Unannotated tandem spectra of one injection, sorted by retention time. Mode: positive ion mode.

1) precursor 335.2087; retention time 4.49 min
81.0388:3.5 / 84.0499:3.4 / 119.0239:3.7 / 195.0784:4.1 / 205.1054:3.3 / 241.0918:3.6 / 245.0851:3.8 / 258.2067:3.9 / 277.1679:3.8 / 282.0679:3.3
291.1801:5.1 / 333.1945:13.7 / 335.2074:100.0

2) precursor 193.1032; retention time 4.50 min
77.0111:5.3 / 79.0231:4.0 / 94.0109:5.7 / 105.0052:9.2 / 105.0405:3.0 / 107.0187:10.8 / 109.0372:38.4 / 121.0397:3.8 / 135.0189:4.7 / 137.0353:100.0
138.0375:8.7 / 163.0374:2.7

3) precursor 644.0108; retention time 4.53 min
295.2133:4.5 / 335.2088:100.0 / 336.2139:15.4 / 437.1906:12.7 / 641.2775:2.5 / 642.2802:2.8 / 644.0095:4.0

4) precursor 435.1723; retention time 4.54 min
107.0584:8.7 / 119.0585:35.8 / 120.0625:6.9 / 135.0563:16.8 / 136.0572:4.7 / 173.1110:4.7 / 190.0701:4.9 / 193.0366:4.1 / 285.0864:5.4 / 303.1097:20.7
310.0699:4.0 / 322.1054:4.2 / 335.2107:5.9 / 348.1220:3.9 / 351.1748:7.6 / 369.1833:9.6 / 377.1705:3.9 / 417.1644:5.4 / 433.1541:15.8 / 435.1722:100.0

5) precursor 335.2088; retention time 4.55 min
81.0394:7.2 / 105.0427:15.2 / 107.0574:8.3 / 119.0623:11.0 / 123.0918:6.7 / 127.0088:12.4 / 130.9785:7.0 / 149.0751:7.1 / 182.9931:7.8 / 185.0788:10.4
238.1516:7.8 / 278.1644:7.7 / 282.1310:8.2 / 333.1929:7.4 / 335.2087:100.0

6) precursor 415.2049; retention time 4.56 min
91.0244:5.6 / 107.0587:17.3 / 119.0329:3.1 / 119.0595:100.0 / 120.0626:14.0 / 129.0313:2.7 / 133.0405:3.3 / 135.0562:20.7 / 163.0503:2.6 / 230.0818:2.7
281.1075:3.1 / 293.1093:2.9 / 318.1137:2.5 / 320.0616:4.0 / 339.1137:2.7 / 353.1773:2.7

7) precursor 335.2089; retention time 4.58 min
84.0506:4.1 / 95.0555:4.6 / 97.0734:4.2 / 127.0097:8.6 / 175.1272:4.9 / 177.1079:4.7 / 185.0784:8.6 / 189.0680:6.0 / 243.1909:3.9 / 255.0829:6.5
274.0478:3.8 / 276.9997:3.8 / 294.2326:7.3 / 333.1450:4.7 / 333.1949:12.0 / 335.2088:100.0

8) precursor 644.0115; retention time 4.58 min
174.0316:5.0 / 179.0486:5.3 / 181.0687:7.3 / 237.0933:6.4 / 249.0051:5.0 / 266.0853:6.4 / 295.2067:5.3 / 335.1618:7.5 / 335.2080:100.0 / 336.2114:15.1
337.2612:6.6 / 342.2614:5.0 / 357.1952:8.4 / 367.2335:6.2 / 381.1295:5.0 / 415.1913:7.0 / 437.1864:8.7 / 438.2120:5.1 / 514.3260:5.0 / 641.2586:13.3
642.2684:8.4 / 644.0150:11.6

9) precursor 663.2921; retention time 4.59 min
81.0414:3.4 / 154.9875:26.1 / 229.0319:6.1 / 229.0573:7.1 / 234.9605:5.1 / 247.0434:4.2 / 247.0732:8.6 / 269.0916:4.9 / 287.1038:4.9 / 335.2091:11.6
337.2633:100.0 / 338.2657:20.4 / 349.2230:4.5 / 351.1754:22.0 / 353.2130:3.8 / 369.1863:39.3 / 370.1869:8.1 / 377.1314:13.2 / 387.2013:7.9 / 436.1774:5.1
437.1866:5.4 / 438.1854:3.9 / 473.2621:6.6 / 530.3124:4.2 / 588.2417:3.8 / 622.0255:8.0 / 660.2881:8.1 / 661.2938:12.2

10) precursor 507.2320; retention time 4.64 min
241.0665:4.2 / 377.1276:100.0 / 378.1315:23.7 / 379.1346:4.7 / 421.1548:2.4 / 436.1780:12.7 / 437.1831:4.6 / 507.2326:3.5

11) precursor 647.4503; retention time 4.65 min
219.0805:3.9 / 227.1594:3.9 / 283.1228:4.5 / 305.9761:5.3 / 318.0965:5.3 / 335.2079:100.0 / 336.2119:20.9 / 337.2221:16.2 / 351.1764:4.8 / 437.1845:6.6
644.2596:5.5 / 644.3041:6.5 / 645.2919:6.0 / 645.3710:3.9

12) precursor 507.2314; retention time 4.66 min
81.0397:2.7 / 95.0589:3.2 / 107.0598:2.8 / 127.0080:3.2 / 174.0792:3.6 / 184.0525:3.4 / 229.0514:3.3 / 241.0661:6.5 / 261.9901:2.8 / 323.1074:3.0
328.1489:3.0 / 334.1936:2.8 / 335.2116:7.1 / 351.1726:4.0 / 357.1920:4.3 / 365.1254:3.6 / 365.1752:3.5 / 369.1877:2.9 / 377.1271:100.0 / 378.1319:36.3
406.1597:2.9 / 418.1667:5.3 / 421.1555:6.8 / 436.1798:32.3 / 437.1766:10.3 / 438.1886:3.8 / 505.2191:2.8 / 507.2321:5.6

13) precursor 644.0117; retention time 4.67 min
136.0395:3.1 / 216.9696:2.9 / 234.9802:2.2 / 286.9771:54.5 / 287.9780:4.1 / 288.9843:2.1 / 304.9877:2.8 / 335.2086:18.4 / 336.2059:3.3 / 337.2637:5.1
338.2668:2.7 / 393.1201:2.2 / 461.1987:100.0 / 462.2027:30.0 / 463.1988:2.6 / 479.2128:2.7 / 514.3208:8.3 / 641.2684:29.5 / 642.2697:13.3 / 644.0141:4.0

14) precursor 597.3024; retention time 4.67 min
81.0392:3.4 / 95.0567:5.6 / 98.9556:4.2 / 109.0744:2.8 / 121.0744:2.1 / 123.0910:2.6 / 135.0920:2.1 / 147.0934:2.1 / 154.9877:15.6 / 172.9996:4.0
245.2100:2.8 / 261.0223:4.6 / 263.2218:6.5 / 335.0634:3.0 / 337.2632:100.0 / 338.2661:23.9 / 339.2686:3.0

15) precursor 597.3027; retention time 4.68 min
81.0392:3.5 / 95.0568:5.3 / 98.9551:5.9 / 109.0735:4.1 / 121.0756:2.8 / 123.0902:2.6 / 133.0776:2.0 / 135.0918:2.5 / 147.0926:2.7 / 154.9884:13.1
161.1109:2.9 / 173.0000:3.8 / 245.2113:3.0 / 261.0219:5.3 / 263.2216:4.7 / 317.0502:2.5 / 335.0608:3.2 / 337.2635:100.0 / 338.2666:22.9 / 339.2701:3.3

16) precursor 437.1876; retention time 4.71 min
105.0428:7.8 / 123.0901:7.1 / 133.0756:5.2 / 214.0808:5.6 / 241.0658:8.0 / 246.1733:7.8 / 292.0966:5.3 / 299.2417:9.4 / 316.1476:5.2 / 335.1220:6.0
351.1065:8.6 / 363.1092:6.3 / 369.1829:8.6 / 417.1634:8.4 / 435.1878:6.8 / 435.2417:8.5 / 437.1858:100.0

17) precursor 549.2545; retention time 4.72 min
73.0331:2.1 / 445.1667:100.0 / 446.1704:30.3 / 447.1752:4.9 / 485.2008:5.6 / 486.2044:3.8 / 487.2133:7.2 / 517.2280:21.2 / 518.2305:9.4 / 549.2532:93.8

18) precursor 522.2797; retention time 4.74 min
81.0395:2.9 / 88.0094:7.1 / 95.0567:5.4 / 98.9557:10.4 / 106.0226:5.0 / 107.0575:2.0 / 109.0736:3.6 / 121.0755:2.9 / 123.0905:2.8 / 135.0927:2.2
147.0929:2.4 / 154.9883:13.8 / 163.1259:2.0 / 172.9995:15.0 / 245.2107:5.7 / 260.0378:2.3 / 263.2219:12.5 / 337.2633:100.0 / 338.2670:24.3 / 339.2693:3.0
350.2598:13.9 / 351.2618:3.8

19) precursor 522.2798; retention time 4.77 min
81.0386:2.8 / 88.0102:6.9 / 93.0412:2.2 / 95.0572:4.5 / 98.9555:10.3 / 106.0225:6.1 / 109.0739:3.5 / 119.0592:2.3 / 121.0752:4.1 / 123.0921:2.1
133.0761:3.6 / 135.0932:3.0 / 154.9866:6.8 / 163.1249:2.3 / 172.9992:14.7 / 184.0538:64.1 / 185.0542:3.6 / 245.2105:3.5 / 259.0927:6.7 / 263.2231:13.2
264.2220:4.4 / 337.2631:100.0 / 338.2664:21.9 / 350.2620:9.4 / 351.2598:4.3 / 503.3214:11.5 / 504.3283:4.0 / 520.3316:2.4

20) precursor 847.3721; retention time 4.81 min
184.0495:3.6 / 337.1631:5.1 / 363.1106:19.5 / 364.1166:4.4 / 377.1194:2.8 / 435.1709:100.0 / 436.1736:19.7 / 437.1918:11.7 / 437.2670:4.5 / 438.1872:4.9
438.2634:5.4 / 440.1924:2.8 / 453.2198:3.0 / 453.2630:2.9 / 473.1873:3.2 / 522.2542:6.1 / 624.1941:2.7

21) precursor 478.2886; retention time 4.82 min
81.0393:3.0 / 95.0568:4.7 / 98.9560:2.8 / 107.0582:2.3 / 109.0749:3.0 / 121.0755:2.3 / 123.0917:2.1 / 154.9878:4.5 / 173.0008:3.5 / 216.0455:2.3
263.2223:4.8 / 306.2671:19.2 / 307.2709:5.9 / 337.2636:100.0 / 338.2671:26.5 / 339.2690:3.4

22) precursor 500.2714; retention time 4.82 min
120.9404:6.5 / 145.9744:2.2 / 163.9853:2.3 / 176.9728:2.6 / 194.9841:12.9 / 337.2636:24.1 / 338.2663:8.2 / 359.2471:3.2 / 377.2596:5.9 / 439.2171:15.6
440.2189:4.8 / 455.1830:3.1 / 457.2272:100.0 / 458.2315:23.6 / 459.2361:4.8 / 473.1927:10.1 / 474.1999:2.3 / 500.2735:10.7

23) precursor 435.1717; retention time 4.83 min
174.0066:4.3 / 175.0160:2.6 / 190.0693:2.2 / 246.0690:2.3 / 274.1646:3.2 / 363.1111:100.0 / 364.1153:21.7 / 365.1217:4.1 / 405.1522:2.7 / 435.1717:85.1

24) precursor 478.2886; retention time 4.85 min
79.0231:2.3 / 81.0392:8.4 / 93.0400:3.2 / 95.0564:12.1 / 97.0720:2.5 / 98.9561:8.1 / 107.0581:3.4 / 109.0745:4.7 / 121.0750:3.1 / 133.0765:2.9
135.0937:2.3 / 147.0964:2.3 / 154.9874:6.7 / 161.1095:3.0 / 172.9993:4.4 / 216.0451:3.9 / 263.2225:5.2 / 306.2664:24.2 / 307.2693:6.7 / 337.2642:100.0
338.2670:35.9 / 339.2740:4.0 / 419.1738:2.3

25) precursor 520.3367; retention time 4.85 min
86.0670:3.4 / 104.0794:23.2 / 124.9744:5.6 / 184.0534:100.0 / 185.0566:6.3 / 258.0955:2.6 / 337.2635:3.0 / 502.3253:4.3 / 520.3362:17.1

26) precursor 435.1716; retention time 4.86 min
98.9544:5.4 / 149.1091:5.7 / 184.0515:6.3 / 190.0670:12.5 / 199.0542:5.6 / 225.0616:7.2 / 283.0790:12.9 / 284.0854:6.1 / 309.0882:10.4 / 310.0942:5.9
331.1474:7.5 / 337.2643:7.1 / 363.1112:100.0 / 364.1120:27.8 / 365.1520:14.4 / 378.1570:7.2 / 381.1185:6.6 / 423.1664:5.2 / 433.2857:7.2 / 435.1734:85.0

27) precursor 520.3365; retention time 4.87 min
86.0659:3.8 / 104.0791:24.8 / 124.9741:4.2 / 184.0534:100.0 / 185.0578:4.5 / 337.2633:3.1 / 502.3243:3.2 / 520.3350:12.3

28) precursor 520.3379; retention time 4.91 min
104.0793:32.4 / 124.9701:7.0 / 184.0539:100.0 / 185.0574:16.3 / 186.0693:4.4 / 263.0692:4.0 / 281.0852:4.2 / 333.1606:4.2 / 337.2631:8.4 / 338.2674:7.9
339.2804:20.3 / 363.1581:5.3 / 368.1521:4.6 / 376.1578:4.0 / 454.1913:4.5 / 461.1912:6.4 / 502.3247:7.8 / 518.3096:6.0 / 520.3338:10.3

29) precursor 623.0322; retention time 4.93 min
283.0057:5.1 / 289.9289:4.9 / 291.9269:3.8 / 329.9504:4.0 / 331.9430:10.6 / 351.9509:7.5 / 353.9464:3.9 / 393.9633:18.6 / 395.9588:4.7 / 413.9704:12.9
415.9663:11.7 / 455.9814:16.3 / 457.9781:6.5 / 475.9892:18.0 / 477.9848:28.6 / 540.0029:87.1 / 541.0015:8.6 / 558.0154:28.0 / 621.2979:4.8 / 623.0317:100.0

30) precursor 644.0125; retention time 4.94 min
230.0736:6.0 / 265.0658:6.3 / 277.0984:3.1 / 321.0659:4.2 / 322.0600:3.4 / 339.2762:4.6 / 359.1167:12.7 / 375.1096:4.6 / 376.1193:3.5 / 393.1266:4.3
400.1615:3.1 / 405.1587:5.0 / 419.1751:3.4 / 438.2034:3.9 / 452.1660:3.2 / 491.3599:14.8 / 492.3582:6.1 / 551.2076:3.9 / 552.1920:3.9 / 554.3227:3.3
569.2140:87.9 / 570.2184:41.8 / 571.2221:10.3 / 571.3291:4.1 / 625.2800:5.5 / 641.2722:100.0 / 642.2784:61.8 / 644.0176:9.4

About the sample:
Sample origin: Lactarius fallax
MS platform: impact HD
Sample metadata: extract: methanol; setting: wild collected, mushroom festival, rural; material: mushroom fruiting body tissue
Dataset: Mount Pisgah Mushrooms 2019 Samples
